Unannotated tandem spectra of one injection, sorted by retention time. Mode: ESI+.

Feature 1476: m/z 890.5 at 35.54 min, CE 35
<MZ>872.5 873.5 871.8 690.5 777.4 447.3 854.7 855.6 633.4 846.5 828.6 870.9 778.4 853.9 868.2 775.7 759.4 862.4 837.5 672.5 845.5 689.9</MZ>
<int>100 60 52 30 22 18 17 16 12 12 10 9 8 8 7 7 6 6 5 5 5 5</int>

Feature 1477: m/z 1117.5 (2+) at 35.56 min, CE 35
<MZ>1100.3 1099.5 1044.9 1039.6 1008.9 1095.4 1054.0 1044.0 968.2 1036.2 1091.5 1096.1 1195.7 1086.6 1027.1 1010.0 779.4 1073.9 1087.5 1101.1 1032.4 801.5</MZ>
<int>100 86 67 53 38 36 34 26 25 25 23 23 22 22 20 17 17 17 17 15 15 14</int>

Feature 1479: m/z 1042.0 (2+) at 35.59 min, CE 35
<MZ>1024.5 1020.6 1708.6 1823.8 1250.6 1364.7 857.5 1149.7 942.0 1354.4 375.3 1690.7 1595.6 1709.7 1691.7 1824.8 1021.6 933.4 798.5 601.4 1492.8 729.5</MZ>
<int>100 70 58 48 45 42 35 34 30 29 29 28 27 26 26 26 25 25 25 24 24 24</int>

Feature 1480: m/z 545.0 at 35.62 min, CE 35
<MZ>384.0 356.0 527.2 526.3 184.0 528.2 385.1</MZ>
<int>100 69 12 8 5 4 3</int>

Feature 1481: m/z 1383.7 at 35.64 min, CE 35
<MZ>1366.6 1365.7 1365.0 609.4 827.4 1069.6 1348.6 974.5 680.4 1183.6 957.5 1087.6 973.3 1104.2 687.3 920.3 740.3 758.4 1237.8 991.6 1105.4 956.5</MZ>
<int>100 70 31 30 29 28 24 24 22 21 21 18 15 15 15 14 13 13 13 13 12 12</int>

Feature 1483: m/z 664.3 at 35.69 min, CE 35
<MZ>647.3 646.4 636.3 645.6 551.3 619.3 629.2 404.1 403.2 472.1 628.2 517.3 446.2 375.1 489.1 620.3 347.1 500.3 418.2 333.2 252.1 516.4</MZ>
<int>100 80 39 30 24 19 17 16 13 13 13 12 10 9 8 8 8 7 6 6 6 6</int>

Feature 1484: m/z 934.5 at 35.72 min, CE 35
<MZ>916.7 917.6 915.9 464.4 898.6 899.5 914.9 897.7 911.9</MZ>
<int>100 77 33 10 9 6 4 3 3</int>

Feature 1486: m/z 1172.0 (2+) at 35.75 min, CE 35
<MZ>841.5 1068.6 1633.8 1154.0 1345.6 1432.8 1100.2 1154.6 580.3 1634.8 784.5 1069.7 1011.6 1576.8 1288.7 1231.7 1257.4 1433.7 1346.7 1484.6 1780.8 842.5</MZ>
<int>100 92 64 55 51 43 43 42 41 37 34 31 29 28 28 25 24 24 24 23 23 22</int>

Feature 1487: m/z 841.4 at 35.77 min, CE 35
<MZ>824.5 823.7 822.8 806.3 649.3 502.3 631.3 727.5 563.4 805.2 832.2 484.3 811.5 789.4 793.3 807.4 580.4 825.4 388.2 466.2 667.4 831.3</MZ>
<int>100 91 31 20 19 16 12 12 11 11 10 10 8 8 7 7 6 6 5 5 5 5</int>

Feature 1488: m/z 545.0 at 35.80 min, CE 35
<MZ>383.9 355.9 527.2 526.3 528.1 184.0 509.0 501.1 385.0</MZ>
<int>100 69 14 12 6 4 3 3 3</int>

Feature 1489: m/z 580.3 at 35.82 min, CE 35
<MZ>563.3 562.3 464.3 545.2 561.3 388.2 544.4 465.4 466.3 449.2 546.2 371.2 550.3 551.4 459.0 175.1 360.2 535.4 552.5 305.2 527.5 286.2</MZ>
<int>100 86 45 29 21 15 14 12 11 11 10 9 9 8 8 8 8 7 6 6 6 6</int>

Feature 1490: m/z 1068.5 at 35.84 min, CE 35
<MZ>1050.5 1051.5 1049.5 1033.6 1032.6 876.5 1038.6 1046.6 1037.7 1020.5 642.5 1046.0 1016.5 824.4 563.4 1024.3 528.3 858.5 1036.8 954.7 841.4 995.2</MZ>
<int>100 74 28 16 14 12 10 9 9 8 8 7 7 7 6 6 6 6 6 6 5 5</int>

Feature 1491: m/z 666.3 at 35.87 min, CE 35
<MZ>648.3 649.3 647.4 551.2 480.3 631.4 438.1 637.3 638.4 553.3 630.2 552.4 620.2 621.3 324.2 252.1 523.4 622.3 534.2 571.9 544.9 657.2</MZ>
<int>100 71 35 34 27 26 22 20 19 15 14 12 10 9 8 7 7 6 6 6 6 5</int>

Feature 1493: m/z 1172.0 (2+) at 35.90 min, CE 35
<MZ>1154.3 841.5 1068.5 1633.8 1432.7 1345.8 1100.3 580.3 1056.7 1011.6 784.5 1634.8 1576.7 1069.5 1780.8 842.5 1519.7 1346.7 1433.7 1145.3 1484.6 1288.7</MZ>
<int>100 97 88 56 42 41 40 35 33 33 33 31 30 30 26 25 25 25 23 22 22 21</int>

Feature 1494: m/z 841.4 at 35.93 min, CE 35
<MZ>824.4 823.3 806.5 502.3 649.5 805.5 822.3 727.6 484.3 631.5 811.5 563.3 829.1 831.6 466.3 719.0 789.4 793.4 580.3 819.9 726.9 710.4</MZ>
<int>100 96 21 13 12 12 12 11 11 10 10 9 7 7 6 6 6 5 5 5 5 5</int>

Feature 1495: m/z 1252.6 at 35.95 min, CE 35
<MZ>1234.7 1235.6 1233.9 1217.6 1124.6 685.5 614.3 946.4 1208.7 1216.7 799.4 550.3 1060.5 1233.1 992.5 1192.7 875.8 742.3 1096.3 557.2 1190.8 1207.7</MZ>
<int>100 31 26 26 21 14 14 13 11 11 10 9 9 8 8 8 8 7 7 7 7 7</int>

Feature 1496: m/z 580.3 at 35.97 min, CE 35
<MZ>562.2 563.2 464.3 561.3 545.3 465.3 459.0 544.3 466.2 551.3 536.1 388.2 552.2 535.2 571.0 528.3 305.3 546.4 449.3 550.4 537.0 371.0</MZ>
<int>100 87 72 34 27 16 16 15 14 11 11 10 9 8 8 7 7 7 7 7 7 6</int>

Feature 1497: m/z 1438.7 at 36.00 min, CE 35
<MZ>1420.7 1408.7 1421.7 1419.7 1402.7 1403.8 1394.7 1373.7 1401.8 1419.0 1378.6 614.2 1164.5 871.4 1376.9 1252.5 1235.9 732.4 1396.0 1181.5 1010.5 1375.7</MZ>
<int>100 24 17 14 13 12 8 8 8 7 7 6 6 6 6 6 6 6 6 5 5 5</int>

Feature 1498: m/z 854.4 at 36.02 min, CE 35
<MZ>836.5 835.7 818.2 484.2 725.6 708.3 597.4 800.7 833.9 809.8 834.8 844.4 832.8 819.4 697.4 739.8 807.8 759.8 841.8 837.7 732.2 397.2</MZ>
<int>100 37 21 10 9 7 7 6 6 6 5 5 5 5 5 5 5 5 5 5 4 4</int>

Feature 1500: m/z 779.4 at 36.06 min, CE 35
<MZ>762.4 761.4 664.4 666.3 751.3 551.3 760.6 480.2 744.4 734.4 647.3 534.3 437.2 743.3 648.4 646.4 636.4 591.2 619.2 552.3 649.3 707.4</MZ>
<int>100 76 41 39 37 30 25 22 21 19 13 13 11 10 8 8 7 6 6 6 6 6</int>

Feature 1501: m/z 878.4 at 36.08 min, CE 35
<MZ>861.6 860.5 765.3 850.5 859.7 843.3 833.5 761.4 779.4 664.3 551.3 842.2 763.5 692.4 666.3 579.3 733.4 832.7 651.5 749.4 650.4 762.4</MZ>
<int>100 93 52 50 26 20 15 15 15 12 11 10 9 8 8 8 8 7 7 7 7 6</int>

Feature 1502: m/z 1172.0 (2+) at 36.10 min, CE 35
<MZ>841.4 1068.5 1154.6 1153.8 1633.8 580.3 1345.7 1432.7 1100.3 1634.8 1576.8 784.5 1056.7 1069.6 1780.8 1011.7 1519.8 1346.8 1484.9 1745.8 842.5 1257.4</MZ>
<int>100 93 79 66 59 47 45 45 41 35 35 33 32 30 29 28 25 24 24 22 22 22</int>

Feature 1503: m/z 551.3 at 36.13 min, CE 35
<MZ>534.3 533.3 523.2 252.1 516.3 532.4 506.2 438.2 437.2 347.2 363.1 515.1 507.0 249.1 505.3 419.2 324.1 409.3 381.2 365.3 480.3 531.0</MZ>
<int>100 57 31 21 14 14 13 12 11 8 7 7 5 5 5 4 4 4 4 4 4 3</int>

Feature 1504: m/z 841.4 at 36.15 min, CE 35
<MZ>823.1 824.4 806.6 805.6 811.4 649.4 727.3 502.3 820.8 804.7 631.4 832.0 819.7 563.4 793.4 781.6 580.4 814.6 718.9 795.1 726.5 829.0</MZ>
<int>100 80 15 11 11 10 10 10 8 8 7 7 6 6 6 5 5 5 5 5 5 5</int>

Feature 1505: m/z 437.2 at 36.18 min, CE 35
<MZ>419.0 409.2 249.1 267.2 324.1 393.0 420.1 352.2 221.1 156.1 392.1 251.3 391.2 437.0 264.2 401.1 290.3 306.1 394.0 375.0</MZ>
<int>100 72 46 33 18 9 9 7 6 6 6 6 5 5 5 4 4 4 3 3</int>

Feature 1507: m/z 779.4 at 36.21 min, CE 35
<MZ>761.6 762.5 751.3 666.3 664.3 760.8 551.3 480.2 744.4 734.5 534.3 647.4 437.3 665.6 743.4 646.5 733.7 648.4 636.3 552.4 649.3 591.3</MZ>
<int>100 93 43 42 42 40 36 26 22 18 18 15 11 11 10 9 9 8 8 6 6 6</int>

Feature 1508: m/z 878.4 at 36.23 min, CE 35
<MZ>861.4 860.5 850.5 765.5 859.7 761.3 833.6 843.4 779.4 842.3 664.4 832.8 551.4 764.8 763.6 666.4 749.4 692.4 834.4 747.5 648.4 579.3</MZ>
<int>100 93 66 48 34 20 17 16 15 15 12 11 11 11 11 9 8 8 6 6 5 5</int>

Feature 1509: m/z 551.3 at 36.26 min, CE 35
<MZ>534.2 533.2 523.3 252.2 532.5 506.3 516.3 438.2 515.2 437.3 347.2 507.2 363.2 249.1 429.0 365.2 419.1 381.1 480.2 541.5 324.1 505.3</MZ>
<int>100 60 34 21 16 15 13 13 9 9 8 7 7 5 5 5 5 4 4 4 3 3</int>

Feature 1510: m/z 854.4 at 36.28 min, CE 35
<MZ>836.4 835.2 484.4 818.5 597.4 708.4 837.5 725.6 397.4 833.9 800.4 819.6 732.0 844.5 707.5</MZ>
<int>100 13 10 9 7 6 6 5 4 3 3 3 3 3 3</int>

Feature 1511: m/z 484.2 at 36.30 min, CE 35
<MZ>466.2 310.1 431.1 436.2 465.3 448.3 467.1 292.2 440.0 441.0 456.2 397.3 320.2 449.2 438.0 147.1 463.8 454.3 275.1 439.1 362.8 413.2</MZ>
<int>100 52 50 28 27 24 18 15 11 11 10 10 10 7 6 5 5 5 5 5 4 4</int>

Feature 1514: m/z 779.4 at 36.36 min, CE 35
<MZ>762.4 761.4 751.5 664.3 666.5 551.2 480.3 744.4 760.4 665.8 734.4 743.4 534.3 647.4 437.2 648.4 707.3 636.4 646.5 649.3 591.2 733.5</MZ>
<int>100 99 40 37 34 33 25 21 21 18 18 14 14 13 12 8 8 8 8 7 7 7</int>

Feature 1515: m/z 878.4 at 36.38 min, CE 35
<MZ>861.5 860.6 850.5 765.4 859.9 833.4 761.3 843.4 664.4 779.3 842.4 692.3 749.3 841.7 764.6 763.5 551.4 650.3 747.3 762.4 579.5 666.3</MZ>
<int>100 84 54 50 46 18 18 17 13 13 11 9 9 9 8 8 7 7 7 7 7 6</int>

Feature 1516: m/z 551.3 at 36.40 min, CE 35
<MZ>534.2 533.2 523.2 252.1 532.5 516.3 506.3 438.2 437.3 347.2 363.1 515.1 429.0 507.1 530.9 480.2 381.2 466.2 505.3 419.2 249.2 365.2</MZ>
<int>100 65 35 25 21 18 15 13 12 9 8 8 5 5 5 5 5 4 4 4 4 4</int>

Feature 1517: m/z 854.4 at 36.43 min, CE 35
<MZ>836.4 835.3 817.8 818.5 484.3 725.5 837.3 597.4 819.5 844.7 708.4 832.3 353.1 841.9 397.2 690.4 782.2 731.9 809.7 672.2 789.9 831.2</MZ>
<int>100 14 10 10 8 7 7 6 5 5 4 4 4 4 4 4 4 4 4 4 3 3</int>

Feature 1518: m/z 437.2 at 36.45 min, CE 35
<MZ>419.2 409.2 249.2 267.1 418.6 324.1 420.1 178.2 221.1 352.1 393.0 291.2 392.3 319.2 391.2 156.0 251.3 211.1 417.1 206.0 264.1 290.3</MZ>
<int>100 71 39 36 32 20 12 11 10 9 8 8 8 8 8 7 6 5 5 5 4 4</int>

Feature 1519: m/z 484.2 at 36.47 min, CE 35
<MZ>466.3 431.1 465.6 310.3 436.3 448.1 441.0 292.1 467.1 320.1 440.3 449.2 455.1 456.1 439.4 397.4 464.0 309.6 454.1 389.3 147.1 413.3</MZ>
<int>100 41 38 28 25 23 14 12 11 11 10 8 8 8 8 8 7 6 6 5 5 4</int>

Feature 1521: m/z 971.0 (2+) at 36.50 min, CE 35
<MZ>848.6 878.5 896.3 904.9 1120.6 905.6 1063.4 839.8 991.5 954.1 950.4 1548.7 891.1 1121.6 821.4 897.1 1420.7 887.6 664.4 879.5 953.4 1046.3</MZ>
<int>100 88 88 84 83 60 50 48 39 38 32 31 31 29 28 27 24 23 22 20 20 17</int>

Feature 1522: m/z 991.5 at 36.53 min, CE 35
<MZ>973.6 974.5 878.5 963.6 972.9 892.5 860.4 946.5 956.6 664.4 877.8 861.4 876.5 805.4 551.3 777.4 763.5 945.7 925.2 862.5 761.5 924.4</MZ>
<int>100 84 69 57 24 21 17 14 13 11 11 10 10 10 9 9 9 8 8 7 7 7</int>

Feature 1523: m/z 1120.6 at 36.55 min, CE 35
<MZ>1102.6 1103.6 1007.7 1092.5 1101.7 1021.5 878.5 991.5 989.3 1075.5 1085.5 860.4 1006.9 890.5 990.5 779.5 906.5 892.6 551.3 973.6 765.4 793.3</MZ>
<int>100 92 75 66 24 23 22 22 19 18 17 13 11 10 10 9 9 8 8 8 8 8</int>

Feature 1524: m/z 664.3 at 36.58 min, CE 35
<MZ>647.3 646.2 636.3 551.3 629.4 619.3 645.4 365.3 628.3 347.2 517.5 550.5 620.2 535.3 533.4 252.3 437.4 403.2 438.3 478.3 446.3 516.3</MZ>
<int>100 74 40 23 17 14 10 9 8 7 7 6 6 5 5 5 5 5 4 4 4 4</int>

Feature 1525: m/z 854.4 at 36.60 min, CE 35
<MZ>836.5 835.9 818.3 835.0 484.2 833.8 725.4 837.6 597.4 397.2 841.7 819.3 831.7 690.4 824.2 708.4 809.7 815.7 805.3 839.3 672.1 780.9</MZ>
<int>100 35 17 11 10 7 6 6 5 5 5 5 5 5 5 5 5 4 4 4 4 4</int>

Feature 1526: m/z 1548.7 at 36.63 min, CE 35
<MZ>1531.8 1530.8 1532.8 1513.7 1514.7 1520.6 1120.6 1435.8 878.5 991.6 1449.7 1420.7 1521.7 1402.7 1418.6 1434.9 1436.7 1504.8 1249.7 779.4 1403.7 1503.8</MZ>
<int>100 44 34 20 17 16 13 13 12 9 9 8 8 7 6 5 5 5 5 5 5 5</int>

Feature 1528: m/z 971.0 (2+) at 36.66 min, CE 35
<MZ>904.9 1120.6 878.4 848.4 896.3 839.8 1063.5 953.7 991.6 950.5 1548.7 1420.6 821.3 952.4 887.4 890.9 1291.7 779.5 830.8 1695.8 689.3 664.5</MZ>
<int>100 88 87 79 79 56 47 46 33 32 31 24 23 23 22 21 20 20 17 13 13 13</int>

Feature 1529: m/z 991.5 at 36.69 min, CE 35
<MZ>973.6 974.5 878.5 963.5 972.9 860.5 892.4 877.9 946.5 956.4 664.3 551.3 861.4 692.4 805.6 945.7 761.3 876.5 777.4 862.4 925.2 955.4</MZ>
<int>100 99 69 63 32 17 15 14 14 13 11 11 9 9 9 9 9 8 8 8 7 7</int>

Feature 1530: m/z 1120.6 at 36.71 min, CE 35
<MZ>1102.6 1103.7 1007.5 1092.7 1101.7 878.3 989.6 1075.5 779.2 1021.5 1088.8 1085.1 991.6 1074.5 1092.0 1076.6 990.9 860.5 934.7 1085.7 664.4 765.4</MZ>
<int>100 86 61 44 43 25 17 16 14 14 13 13 12 11 11 10 10 9 9 9 8 8</int>

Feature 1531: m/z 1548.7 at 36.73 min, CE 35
<MZ>1531.7 1530.5 1513.8 1435.6 1520.8 1120.5 1503.9 1514.7 1449.5 878.4 1418.6 1420.6 1513.0 1503.1 779.4 1249.5 1402.7 1520.2 1419.6 1417.7 991.5 1291.4</MZ>
<int>100 53 27 18 17 16 11 11 10 9 7 7 7 6 6 6 6 6 6 6 5 5</int>

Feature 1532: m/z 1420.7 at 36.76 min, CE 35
<MZ>1403.8 1402.7 1307.7 1385.5 1392.6 1321.6 1384.4 1375.7 1120.6 1291.6 1386.4 1376.8 878.4 1401.6 1290.7 1121.6 1007.5 991.5 1193.7 1374.8 1274.6 1289.7</MZ>
<int>100 83 27 24 23 16 14 14 12 12 12 11 10 10 8 7 6 6 6 6 6 6</int>

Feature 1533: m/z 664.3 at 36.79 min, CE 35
<MZ>647.4 646.4 636.5 645.7 629.3 551.4 619.3 628.2 655.0 620.1 635.7 517.3 347.3 618.2 375.2 570.1 550.2 543.0 403.3 365.2 404.3 533.3</MZ>
<int>100 79 39 31 20 19 19 11 8 8 8 7 7 7 6 6 6 5 5 5 5 5</int>

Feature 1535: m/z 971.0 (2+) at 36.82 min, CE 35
<MZ>905.1 848.4 896.3 878.4 1120.6 839.8 953.6 1063.4 952.6 991.5 950.5 1548.9 1420.7 779.4 821.4 664.3 1291.7 891.1 1046.5 834.4 1162.6 1695.9</MZ>
<int>100 92 88 72 72 57 57 49 47 37 34 32 24 23 22 20 19 19 17 15 14 14</int>

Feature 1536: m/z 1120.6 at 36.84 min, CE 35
<MZ>1102.5 1103.5 1007.5 1101.5 1092.6 1075.6 991.7 878.5 1085.6 1084.7 1088.7 989.5 1021.6 1006.8 860.5 1076.7 1074.6 892.8 761.4 973.6 664.5 1084.0</MZ>
<int>100 61 53 42 33 16 16 15 14 13 12 12 11 10 9 9 8 7 7 7 6 6</int>

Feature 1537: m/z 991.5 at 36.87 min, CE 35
<MZ>973.4 974.6 878.4 963.6 892.5 946.6 956.4 860.5 805.5 779.4 861.4 876.6 972.3 862.5 955.6 761.4 647.6 945.5 664.4 763.4 764.4 925.2</MZ>
<int>100 76 65 46 19 12 11 10 9 9 9 9 8 8 7 7 7 7 7 7 6 6</int>

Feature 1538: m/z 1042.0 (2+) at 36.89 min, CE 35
<MZ>1024.5 1023.5 1020.6 1708.7 1250.6 1823.6 857.6 375.3 1691.7 1364.7 1149.9 1021.6 1006.6 601.4 998.2 1709.8 1482.4 1824.5 1025.6 1595.6 1690.6 488.3</MZ>
<int>100 41 32 24 21 18 17 16 16 16 14 14 13 13 13 13 12 11 11 11 11 11</int>

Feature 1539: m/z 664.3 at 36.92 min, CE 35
<MZ>647.3 646.3 636.4 629.3 645.4 619.5 628.3 551.3 599.4 550.2 472.3 627.4 620.5 415.2 404.3 347.3 600.6 618.2 403.4 612.3 543.1 433.2</MZ>
<int>100 91 32 25 20 19 18 16 13 12 9 8 7 7 7 6 5 5 5 5 5 5</int>

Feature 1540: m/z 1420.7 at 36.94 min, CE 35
<MZ>1403.7 1402.7 1392.7 1307.6 1385.6 1401.7 1291.7 1375.7 1376.6 1321.6 1386.6 1384.7 1206.4 1374.7 878.6 1290.7 1120.7 1303.3 991.6 551.0 1305.8 1359.5</MZ>
<int>100 88 31 28 22 18 16 15 15 12 9 9 9 9 8 8 7 7 6 6 6 6</int>

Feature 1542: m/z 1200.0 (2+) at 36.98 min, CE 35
<MZ>1181.9 1588.7 1126.5 721.4 1182.7 1039.6 1589.7 1330.6 1531.7 1143.4 1040.8 1735.8 1172.8 982.5 925.5 1474.7 1273.6 664.4 1417.6 1822.8 1127.6 1736.8</MZ>
<int>100 97 70 59 56 52 45 43 40 39 37 31 29 28 26 26 26 25 24 23 22 20</int>

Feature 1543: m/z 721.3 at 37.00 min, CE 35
<MZ>703.3 704.4 686.3 702.4 529.2 472.3 711.8 607.3 669.3 687.4 626.9 415.4 684.9 700.9 590.3 675.3 329.2 676.7 331.2 432.9 661.4 699.2</MZ>
<int>100 95 38 27 27 23 20 16 15 13 13 11 11 11 10 8 8 8 7 7 6 6</int>

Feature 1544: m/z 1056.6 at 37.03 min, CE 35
<MZ>773.5 1039.1 1037.7 1038.4 1020.7 1019.7 1036.0 994.5 888.3 1010.8 1042.1 933.8 1012.1 1024.5 1007.4 1034.2 795.4 1013.2 942.3 1029.4 1028.3 1009.9</MZ>
<int>100 63 52 42 22 15 13 12 10 9 9 8 8 8 7 7 7 6 6 6 6 6</int>

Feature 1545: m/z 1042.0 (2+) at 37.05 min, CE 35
<MZ>1024.3 1020.5 1023.5 1250.6 1364.7 1824.6 1823.7 942.2 1025.1 1709.7 933.2 1149.6 1015.2 375.2 1021.6 903.6 1595.6 960.2 1691.5 1708.9 1596.6 1251.5</MZ>
<int>100 61 36 33 31 27 25 25 25 24 24 23 22 22 22 20 19 19 19 18 18 18</int>

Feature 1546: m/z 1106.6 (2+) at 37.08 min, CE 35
<MZ>1088.6 1087.7 1089.4 1310.5 1091.5 878.6 1220.5 1070.2 1432.8 1195.5 1547.8 902.4 1423.7 1084.5 991.6 1333.5 956.7 1548.7 1083.7 1017.4 1078.9 1728.8</MZ>
<int>100 69 31 27 27 24 22 21 21 21 20 20 20 18 18 18 18 17 16 15 14 14</int>

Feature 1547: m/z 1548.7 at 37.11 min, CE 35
<MZ>1531.8 1530.7 1513.7 1520.8 1449.7 1514.7 1435.3 1513.0 1402.7 1419.4 1505.0 1503.9 1120.5 1249.3 878.6 1436.0 1503.2 1291.7 779.6 1520.1 1102.9 1306.5</MZ>
<int>100 83 23 17 17 17 16 16 14 11 10 10 10 9 8 8 7 7 7 6 6 6</int>

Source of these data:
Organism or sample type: Homo sapiens
MS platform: Thermo LTQ XL
Run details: method: gel loaded with 175ug_Peptide; fraction: gel slice 2; treatment: exercise on treadmill; material: sweat; chromatography: Reversed phase; Easy-Spray PepMap 50µm x 150µm, 100Å, 2µm
Data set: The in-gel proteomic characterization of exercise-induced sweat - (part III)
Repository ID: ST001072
